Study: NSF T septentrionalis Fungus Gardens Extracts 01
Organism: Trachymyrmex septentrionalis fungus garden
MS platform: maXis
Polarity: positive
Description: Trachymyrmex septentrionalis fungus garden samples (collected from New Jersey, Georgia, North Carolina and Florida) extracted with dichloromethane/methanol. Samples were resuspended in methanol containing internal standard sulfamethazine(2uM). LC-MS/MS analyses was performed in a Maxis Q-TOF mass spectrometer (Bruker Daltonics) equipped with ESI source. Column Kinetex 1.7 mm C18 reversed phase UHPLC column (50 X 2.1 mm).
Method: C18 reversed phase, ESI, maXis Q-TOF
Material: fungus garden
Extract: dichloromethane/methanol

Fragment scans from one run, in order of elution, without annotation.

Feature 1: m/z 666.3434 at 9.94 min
m/z 351.2693(999) 666.3408(597) 664.4752(465) 552.3423(319) 357.1136(226) 247.2027(222) 396.2473(221) 336.2164(215) 610.2772(207) 492.3382(203) 519.3629(188) 356.1162(185) 278.1422(176) 260.1398(163) 189.1255(156) 630.4041(141) 352.2780(140) 234.1489(133) 309.1322(131) 263.1346(125) 663.4798(125) 646.6385(118) 366.1907(117) 337.2171(116) 379.2086(109) 239.1596(108) 485.3470(107) 354.2970(105) 439.1960(105) 285.0080(103) 535.3409(102) 553.3627(101) 324.1578(100) 495.2782(99) 394.2302(94) 612.2568(94)

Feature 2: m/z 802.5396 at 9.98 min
m/z 619.4666(999) 744.4622(762) 743.4637(562) 802.5488(553) 620.4755(471) 597.4903(388) 598.4897(352) 311.1107(291) 293.1030(241) 800.5298(141) 621.4767(134) 293.1703(128) 265.0987(126) 184.0782(119) 331.1501(117) 599.4982(103) 745.5622(101) 377.1037(93) 504.2978(93) 799.5338(92) 367.4419(90) 745.4756(84) 485.2623(83) 742.5402(83) 368.1728(81) 373.2185(80) 366.1570(80) 600.4935(77) 741.5451(77) 621.4252(75) 197.1515(71) 328.3164(70) 335.1044(70) 295.1113(70) 385.1851(70) 419.0638(68)

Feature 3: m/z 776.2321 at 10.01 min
m/z 355.0707(999) 184.0728(903) 299.0608(349) 359.0276(283) 356.0706(265) 285.0092(244) 429.0892(219) 223.0647(205) 225.0417(156) 357.0681(151) 360.0313(142) 371.1011(141) 373.0864(122) 341.0180(120) 281.0503(109) 300.0626(84) 301.0585(73) 430.0927(70) 361.0258(60) 286.0115(52) 372.0984(49) 268.9807(48) 773.5215(45) 298.0850(44) 415.0421(44) 266.9982(43) 693.9901(42)

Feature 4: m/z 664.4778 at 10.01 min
m/z 552.3524(999) 664.4795(948) 380.2029(280) 440.2312(255) 492.3309(244) 553.3563(228) 278.1339(216) 479.2803(98) 396.2356(87) 351.2711(82) 510.3439(78) 234.1548(71) 661.4752(70) 662.4674(68) 418.2493(65) 551.3281(64) 288.1873(62) 441.2249(61) 448.3423(61) 259.1661(58) 260.1278(57) 493.3377(57) 190.0986(56) 440.4449(55) 316.0524(53) 337.1350(52) 188.1508(51) 309.1891(51) 242.1215(51) 339.2275(50) 257.1244(50) 344.2954(50) 662.5074(50) 191.1384(49) 203.1374(49) 308.1412(49)

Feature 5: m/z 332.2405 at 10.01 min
m/z 332.2410(999) 301.1048(60) 224.1239(35)

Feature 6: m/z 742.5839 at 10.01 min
m/z 239.0550(999) 299.0628(695) 276.2677(483) 300.0658(379) 359.0292(376) 262.2525(330) 259.2410(326) 341.0148(317) 633.4203(257) 266.9985(249) 344.9713(197) 599.5037(196) 277.2717(187) 313.1346(178) 301.0592(175) 545.5090(175) 602.4714(174) 239.0952(164) 302.0643(157) 601.5146(154) 544.5375(145) 546.5245(144) 205.1929(143) 603.5396(132) 241.0734(127) 240.0641(126) 281.0527(121) 433.0739(120) 273.0191(118) 526.4901(118) 357.0813(117) 562.5069(114) 290.1944(111) 411.3523(111) 253.1348(110) 294.2825(107)

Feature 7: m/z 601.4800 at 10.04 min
m/z 601.4729(999) 257.2264(184) 317.2024(142) 459.3691(124) 321.2419(121) 541.4510(118) 311.2314(93) 209.1561(83) 599.4872(83) 542.4526(80) 599.4562(79) 228.1825(77) 253.1958(75) 448.2459(75) 173.0183(74) 339.3582(68) 290.2837(67) 598.4484(65) 374.2099(62) 203.1819(62) 350.1420(60) 535.4380(59) 544.3379(59) 387.2873(58) 460.3812(57) 338.2591(55) 463.1417(55) 193.1195(54) 586.4951(54) 232.1288(53) 314.2781(53) 299.1980(46) 175.1423(43) 246.1145(43) 318.2054(42) 318.2587(42)

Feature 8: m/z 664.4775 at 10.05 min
m/z 664.4770(999) 552.3541(581) 553.3571(290) 662.4963(169) 550.3690(92) 334.2011(86) 380.2103(86) 295.2091(83) 440.2286(74) 492.3291(74) 234.1488(56) 436.2599(54) 554.3608(46) 510.3387(44) 493.3275(42) 303.2371(40) 508.3668(40) 507.3516(34) 336.2149(33) 257.2228(32) 452.2864(31) 278.1380(30) 390.2600(30) 446.3181(30) 608.4131(30) 179.1057(27) 324.1450(25) 372.2525(24) 422.2130(24) 339.2719(24)

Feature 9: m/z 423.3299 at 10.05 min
m/z 423.3297(999) 223.1169(413) 237.1326(346) 293.1941(328) 335.2362(280) 311.2045(210) 181.0688(202) 203.1448(158) 336.2459(149) 405.3199(93) 224.1199(78) 339.3090(76) 222.0995(68) 211.0978(62) 176.1497(62) 171.1149(61) 301.2539(60) 270.0483(56) 183.1202(55) 196.0838(55) 283.2426(52) 187.1524(51) 276.2801(50) 255.2186(50) 189.1230(49) 251.1424(46) 195.0846(46) 255.1756(44) 324.2691(42) 421.4191(42) 281.1780(40) 188.1170(40) 341.2551(36) 364.0507(35) 421.3106(35) 280.1871(33)

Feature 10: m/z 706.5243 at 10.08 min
m/z 706.5257(999) 594.3994(565) 482.2719(237) 595.4022(187) 352.1415(104) 548.3973(102) 306.1308(98) 324.1479(90) 596.4081(87) 438.2897(58) 483.2835(54) 418.2572(52) 549.3918(46) 334.1375(42) 353.1407(40) 465.2772(37) 316.1118(37) 704.4608(36) 370.1458(35) 288.1177(35) 550.4026(35) 576.3914(35) 309.2022(33) 436.2682(31) 325.1394(30) 177.0913(30) 371.1591(30) 464.2513(28) 660.5241(28) 362.2372(27) 428.2558(27) 211.0815(26) 316.2234(25) 307.1388(24) 419.2625(23)

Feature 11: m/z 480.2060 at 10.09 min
m/z 396.4196(999) 478.4870(429) 397.4191(424) 480.2010(377) 313.2198(201) 279.2378(136) 187.1490(126) 447.2266(120) 250.1317(114) 340.0578(111) 271.9694(110) 243.2141(105) 225.0421(104) 227.0554(95) 297.1256(92) 277.1971(91) 237.1250(84) 257.1967(79) 398.4258(78) 223.1269(74) 197.9539(73) 270.1306(71) 321.2378(67) 478.3451(63) 198.9441(43) 319.1602(41)

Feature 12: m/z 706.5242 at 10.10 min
m/z 706.5237(999) 594.3985(671) 595.4027(195) 306.1354(134) 482.2723(123) 436.2682(90) 550.4118(70) 483.2743(62) 464.2654(56) 645.4713(46) 703.5011(44) 265.1766(41) 530.3943(41) 437.2751(35) 174.1320(34) 418.2521(33) 548.4028(30) 488.3648(29) 352.1418(29) 446.2576(28) 488.3255(28) 489.3258(28) 702.5091(28) 460.0889(27) 324.1408(27) 375.3299(27) 438.3055(27)

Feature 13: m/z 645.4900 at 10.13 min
m/z 177.0865(999) 337.2332(715) 193.1199(621) 265.1780(555) 286.1450(445) 309.2049(403) 378.2269(390) 406.2248(157) 338.2393(152) 190.1229(151) 304.1514(145) 178.0877(138) 469.3482(126) 332.2299(110) 287.1454(100) 194.1236(96) 245.1184(95) 322.1616(92) 266.1795(91) 188.1096(83) 397.2834(77) 490.3561(76) 258.1526(76) 237.1529(74) 360.2203(73) 424.2312(69) 276.1627(67) 425.3222(66) 379.2430(66) 470.3554(64) 643.5127(58) 226.1248(53) 462.2836(52) 434.2898(51) 309.2484(51) 497.3841(51)

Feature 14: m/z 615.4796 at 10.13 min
m/z 177.0886(999) 193.1188(606) 337.2322(456) 309.2024(283) 469.3453(164) 338.2351(148) 470.3540(100) 497.3794(72) 178.0897(63) 353.2661(61) 194.1208(59) 265.1782(51) 209.1507(45)

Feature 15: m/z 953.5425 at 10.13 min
m/z 563.2275(999) 675.3511(715) 619.2863(699) 731.4191(519) 564.2280(488) 620.2914(318) 676.3536(259) 732.4165(173) 415.1797(144) 733.4202(117) 471.2363(109) 621.2924(94) 711.2863(93) 677.3677(61) 472.2416(54) 565.2325(47) 268.0180(47) 540.2441(45) 949.6497(44) 539.2440(42) 181.0442(41)

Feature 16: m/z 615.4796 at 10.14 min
m/z 177.0876(999) 193.1190(867) 337.2338(497) 469.3474(381) 309.2020(267) 194.1177(122) 497.3787(101) 338.2387(90) 241.0729(88) 178.0929(88) 223.0571(88) 249.1449(64) 470.3488(62) 265.1783(58) 221.0406(57) 341.1840(45) 310.2000(43)

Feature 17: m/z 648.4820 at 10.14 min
m/z 286.1440(999) 378.2259(909) 646.2562(593) 304.1548(575) 406.2219(439) 379.2328(244) 177.0876(238) 287.1477(220) 193.1175(207) 648.4807(206) 245.1156(176) 350.1612(176) 490.3514(142) 332.2245(140) 226.1252(134) 434.2965(133) 305.1551(118) 337.2318(118) 265.1791(116) 190.1265(112) 360.2148(110) 309.2003(109) 178.0907(107) 536.3503(101) 322.1604(93) 424.2357(92) 469.3459(87) 176.1093(85) 191.1255(79) 246.1240(77) 491.3531(77) 310.2001(76) 519.3592(73) 462.2815(71) 258.2258(68) 332.1504(66)

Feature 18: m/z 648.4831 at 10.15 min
m/z 286.1436(999) 378.2281(878) 646.2540(784) 406.2218(429) 304.1548(322) 379.2268(291) 245.1184(285) 322.1620(273) 190.1214(245) 287.1462(238) 360.2133(225) 648.4786(149) 263.1305(148) 434.2834(119) 226.1202(118) 490.3545(113) 332.1472(108) 407.2224(102) 276.1541(99) 193.1209(96) 424.2375(96) 462.2931(93) 332.2231(91) 305.1559(90) 258.1476(79) 177.0892(78) 536.3692(73) 323.1640(72) 350.1653(69) 244.1327(62) 469.3515(52) 246.1157(51) 338.2006(49) 288.1505(48) 235.1358(46) 337.2330(44)

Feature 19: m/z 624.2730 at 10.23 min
m/z 624.2729(999) 568.2108(955) 361.1372(230) 512.1470(228) 569.2062(206) 417.1990(141) 570.2067(112) 513.1495(69) 305.0728(65) 289.0968(52) 345.1615(42) 401.2241(41) 380.0539(41) 362.1472(40)

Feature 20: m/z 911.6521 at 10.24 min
m/z 378.1917(999) 360.1768(264) 379.1957(233) 332.1845(229) 396.2014(175) 314.1755(93) 856.6030(77) 361.1864(76) 342.1668(73) 833.6216(54) 599.5157(45) 415.2277(44)

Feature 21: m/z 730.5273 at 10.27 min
m/z 730.5228(999) 239.0905(789) 560.2649(726) 561.2679(438) 391.2806(371) 294.1337(290) 562.2668(230) 257.0995(222) 477.3132(177) 478.3231(145) 295.1347(125) 312.1436(103) 417.2957(101) 240.0933(96) 258.1052(92) 728.5062(91) 237.0783(76) 295.1993(75) 392.2857(64) 670.5005(57) 219.0654(55) 251.1505(51) 193.0963(51) 563.2651(47) 266.1410(46) 616.3851(46) 558.3824(44) 211.0996(43) 330.1016(42) 618.3862(42) 293.1948(41) 673.4838(40) 589.4389(39) 357.1126(38) 564.2632(38) 299.1141(37)

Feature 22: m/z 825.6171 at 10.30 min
m/z 334.1649(999) 352.1739(598) 306.1695(205) 316.1533(200) 288.1588(170) 335.1663(136) 353.1779(134) 332.1495(109) 307.1775(63) 260.1650(58) 242.1536(49) 768.5270(42)

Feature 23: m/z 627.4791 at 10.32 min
m/z 213.0749(999) 214.0809(174) 177.0820(169) 211.0592(119) 325.2104(117) 195.0638(108) 483.3664(106) 625.4686(102) 323.2126(94) 193.0560(87) 239.0605(86) 177.1000(84) 625.4233(84) 365.3163(82) 258.2334(74) 323.2912(70) 625.5109(63) 315.2118(62) 309.2995(61) 193.1179(56) 369.3448(56) 357.0667(55) 194.0592(51) 607.4632(51) 337.2321(50) 225.1503(50) 179.0658(49) 301.2209(48) 270.1393(47) 183.1072(46) 327.0859(46) 341.1925(46) 299.1526(45) 413.3326(45) 253.0730(45) 277.1246(45)

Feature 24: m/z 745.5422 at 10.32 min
m/z 745.5397(999) 601.5072(745) 600.5060(637) 743.5220(243) 742.5226(225) 602.5089(146) 666.5224(124) 632.4156(113) 685.5143(113) 599.5016(112) 684.5208(100) 264.2658(81) 252.2693(75) 572.3934(71) 263.2333(70) 688.5103(65) 253.1106(63) 338.2766(59) 570.3647(59) 630.4033(52) 323.2250(51) 291.1440(51) 337.2732(46) 199.1085(45) 319.2607(45) 242.1641(42) 300.2971(42) 222.2262(38) 332.1510(38) 340.2097(38) 687.4981(38) 241.0661(38) 235.1439(37) 633.4117(37) 339.2749(37) 282.2798(37)

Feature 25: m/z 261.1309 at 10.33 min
m/z 261.1297(999) 184.1013(116) 175.1254(108) 202.1414(106) 208.8814(105) 242.8734(104) 210.8915(101)

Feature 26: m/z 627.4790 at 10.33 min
m/z 213.0743(999) 195.0631(221) 193.0450(149) 193.1199(82) 211.0625(75) 177.0875(75) 194.0541(57) 323.2187(54) 625.4479(52) 185.0825(51) 175.0372(50) 325.1987(44) 625.4265(41) 303.2313(41)

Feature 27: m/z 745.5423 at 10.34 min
m/z 745.5403(999) 600.5074(540) 601.5068(409) 684.5166(257) 602.5064(185) 688.5146(184) 308.1502(167) 264.2682(161) 685.5167(150) 743.5253(140) 251.0921(136) 632.4124(134) 742.5259(132) 666.5275(96) 599.5049(95) 572.3834(71) 253.1061(65) 411.1651(54) 630.3951(54) 309.1518(53) 546.5208(51) 269.0990(50) 573.3920(49) 689.5059(46) 334.1588(46) 282.2787(45) 265.2855(44) 686.5291(42) 306.2743(40) 462.2097(37) 307.1363(37) 264.2374(36) 636.4224(36) 244.1371(34) 548.5462(34) 633.4143(34)

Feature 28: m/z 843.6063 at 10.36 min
m/z 843.6038(999) 783.6033(267) 217.1048(190) 784.5925(147) 762.6126(95) 323.1585(85) 784.4879(85) 761.6168(78) 308.1476(76) 409.3448(75) 649.4758(72) 278.1385(69) 763.6262(64) 575.5152(63) 496.2931(62) 841.1683(57) 371.2500(56) 680.4766(51) 220.1210(49) 599.4981(47) 600.5099(46) 205.1929(45) 212.1324(45) 293.1300(44) 667.5444(44) 713.4690(43) 733.5164(43) 305.1527(42) 418.7323(41) 359.2293(41) 407.2874(41) 815.6610(40) 548.4180(39) 671.4377(39) 295.0836(39) 545.3691(39)

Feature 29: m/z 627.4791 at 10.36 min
m/z 211.0610(999) 213.0777(850) 193.0484(348) 214.0736(235) 195.0647(219) 300.0590(213) 625.4321(178) 196.0676(169) 242.9332(169) 217.1870(166) 347.2211(158) 221.0545(147) 356.0745(143) 178.0509(142) 308.2915(139) 321.2070(132) 565.3507(132) 211.1128(129) 352.3554(128) 193.0870(124) 305.2408(120) 358.3255(120) 277.1763(118) 390.2444(118) 338.2257(117) 403.0918(115) 613.5352(115) 337.1648(113) 327.2201(112) 573.4830(110) 625.5189(109) 287.1026(107) 326.0977(107) 333.1319(107) 359.0280(107) 411.3570(106)

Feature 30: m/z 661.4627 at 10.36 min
m/z 661.4604(999) 477.3167(179) 549.3455(138) 297.2077(133) 279.1956(124) 257.2290(120) 489.3157(93) 503.3769(75) 339.2290(65) 270.1195(64) 224.1944(60) 401.1120(57) 378.3698(55) 278.1414(54) 391.2488(53) 603.4437(53) 319.2785(51) 308.1557(49) 261.1842(48) 618.0215(48) 646.5546(48) 243.1393(46) 658.6275(46) 244.1336(46) 550.3480(46) 619.4406(46) 208.0682(45) 478.5759(45) 226.0844(44) 280.1577(44) 470.3014(44) 308.2899(43) 377.1854(43) 659.4750(42) 243.0546(42) 360.1261(42)

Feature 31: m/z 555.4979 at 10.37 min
m/z 291.2438(999) 305.1172(905) 387.1929(671) 233.1125(347) 355.2191(238) 553.3594(234) 187.1438(217) 388.1968(209) 306.1102(202) 253.2475(181) 307.1155(172) 192.1378(168) 390.1908(166) 217.1966(160) 187.0287(158) 270.1073(156) 315.2108(156) 375.3335(155) 263.2380(147) 551.3552(145) 356.0658(143) 191.1453(141) 194.1603(141) 457.4095(141) 389.1934(140) 191.0921(138) 299.2638(138) 523.2422(136) 475.4178(134) 536.5064(134) 282.2751(128) 287.2103(124) 314.1965(121) 415.1213(121) 426.3820(117) 214.0764(111)

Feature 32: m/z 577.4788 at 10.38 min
m/z 577.4756(999) 575.4170(328) 321.2406(252) 463.3049(110) 269.1711(106) 236.1494(102) 282.2780(102) 251.0460(100) 574.4307(98) 201.1650(95) 515.4087(88) 175.1086(84) 223.1653(80) 267.1822(75) 253.1962(75) 519.3568(72) 385.2467(71) 575.0732(70) 387.2267(68) 208.1297(66) 377.1842(62) 378.1976(62) 233.1854(60) 239.1304(60) 342.2367(59) 453.2121(57) 286.2260(56) 562.3497(56) 179.1382(54) 257.1855(54) 447.2866(54) 558.5546(53) 181.0955(52) 406.3066(51) 327.0734(50) 509.3875(48)

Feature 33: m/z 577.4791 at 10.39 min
m/z 577.4786(999) 575.4299(443) 233.1550(440) 515.4026(411) 187.1483(392) 517.3417(261) 251.0432(218) 327.0784(209) 215.1441(183) 213.1588(180) 453.2284(174) 252.1785(164) 270.1758(147) 450.4747(136) 328.0874(134) 405.2971(134) 575.3287(133) 205.1588(131) 517.4196(130) 410.1608(126) 466.3213(126) 185.1446(125) 247.2389(123) 271.1612(120) 206.1696(119) 278.2173(119) 251.0742(117) 255.2048(114) 353.2436(114) 467.3349(111) 282.2779(109) 392.2081(109) 466.4703(109) 310.3096(106) 319.0691(104) 464.2979(104)

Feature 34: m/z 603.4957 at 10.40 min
m/z 603.4958(999) 287.2335(269) 257.2276(218) 321.2333(168) 317.2054(140) 181.1318(110) 288.2406(88) 350.7860(79) 429.2808(71) 195.1724(65) 587.3972(64) 190.1649(63) 205.1609(62) 429.3669(60) 389.2462(54) 221.1189(54) 189.1272(53) 316.9857(52) 379.2552(51) 210.1380(51) 303.2625(51) 585.4576(50) 380.2422(48) 346.7405(48) 601.4441(46) 175.1089(45) 339.1316(45) 490.1919(45) 418.9295(45) 185.0063(43) 600.4817(42) 303.2260(40) 335.2084(40) 560.3564(40) 585.2648(40) 300.2670(39)

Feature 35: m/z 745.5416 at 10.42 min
m/z 745.5417(999) 251.0919(403) 684.5178(228) 600.5071(173) 742.5244(162) 743.5258(143) 632.4093(124) 685.5183(121) 601.5090(119) 572.3899(104) 308.1501(81) 269.1008(74) 252.0938(70) 253.1053(50) 633.4116(45) 244.1322(35) 602.5132(35) 310.1567(33) 682.4973(31) 262.1423(30) 630.3959(29) 599.5007(28) 381.2205(25) 263.1449(22) 280.1538(21) 686.5270(21) 326.1591(21) 223.0964(20) 489.3206(20) 400.2532(19) 635.3831(18) 311.1122(17) 683.5186(17) 603.5231(17)

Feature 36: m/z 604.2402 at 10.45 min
m/z 332.0231(999) 333.0281(223) 601.3456(140) 165.0392(107) 213.1647(100) 602.3378(100) 321.2417(69) 601.4763(55) 452.0913(48) 602.4427(48) 300.0587(47) 447.2935(45) 168.0033(45) 259.1729(44) 173.1561(44) 193.1573(44) 303.2318(44) 409.2620(43) 233.1732(43) 199.9625(42) 233.2257(40) 334.0363(40)

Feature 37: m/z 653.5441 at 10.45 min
m/z 264.1223(999) 262.1077(646) 220.0971(223) 544.3644(218) 280.1204(214) 236.1272(204) 282.1335(190) 192.1377(167) 190.1222(133) 263.1108(108) 265.1248(94) 545.3643(77) 291.0047(76) 234.1101(69) 254.1366(69) 283.1383(63) 380.3206(58) 216.1024(49) 206.1178(48) 373.0880(45) 225.0772(44) 252.1200(40)

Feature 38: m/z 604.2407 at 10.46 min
m/z 332.0234(999) 601.3391(487) 601.4832(453) 602.3406(426) 319.2203(269) 334.0190(210) 400.2628(202) 491.3231(202) 302.2143(170) 447.2832(168) 165.0340(166) 323.1929(158) 231.1731(156) 333.0258(149) 296.2535(145) 601.4135(143) 602.5490(143) 257.2200(141) 543.4537(141) 496.8293(132) 505.3282(127) 321.2379(125) 522.3817(125) 197.1346(122) 276.1220(122) 199.1678(120) 333.0598(115) 349.3315(111) 324.1910(109) 344.2097(107) 547.3501(106) 326.2515(104) 444.3157(104) 278.0580(102) 304.1541(100) 493.3064(98)

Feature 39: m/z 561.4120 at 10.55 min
m/z 449.2873(999) 561.4064(539) 337.1587(443) 450.2867(246) 251.0476(129) 339.1756(104) 262.2469(95) 282.2827(95) 299.3098(92) 255.0228(89) 368.2282(83) 338.1666(80) 433.3586(72) 266.0661(68) 221.0891(66) 451.2964(63) 319.2326(61) 558.3812(61) 310.3026(58) 421.2969(56) 292.1845(55) 330.1624(54) 452.2965(54) 559.3998(51) 353.2441(50) 484.1260(47) 319.1542(46) 557.4158(46) 223.1715(45) 339.2557(44) 263.2526(43) 354.9458(43) 541.3630(41) 559.4774(41)

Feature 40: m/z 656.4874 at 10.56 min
m/z 656.4843(999) 544.3593(384) 264.1225(262) 546.3685(217) 547.3738(141) 282.1350(113) 192.1346(97) 545.3613(86) 207.1087(81) 209.0822(79) 354.2735(76) 236.1329(72) 193.1497(71) 287.1607(62) 397.2651(61) 654.5468(57) 296.1973(55) 208.0929(54) 184.9915(53) 267.0783(51) 654.5941(50) 377.1407(50) 304.1301(49) 209.1176(48) 226.1131(47) 227.0890(47) 411.3599(47) 291.0202(46) 206.0990(45) 263.2316(43) 265.1246(43) 607.4032(43) 358.3226(42) 438.2716(41) 546.5068(41) 538.4658(40)
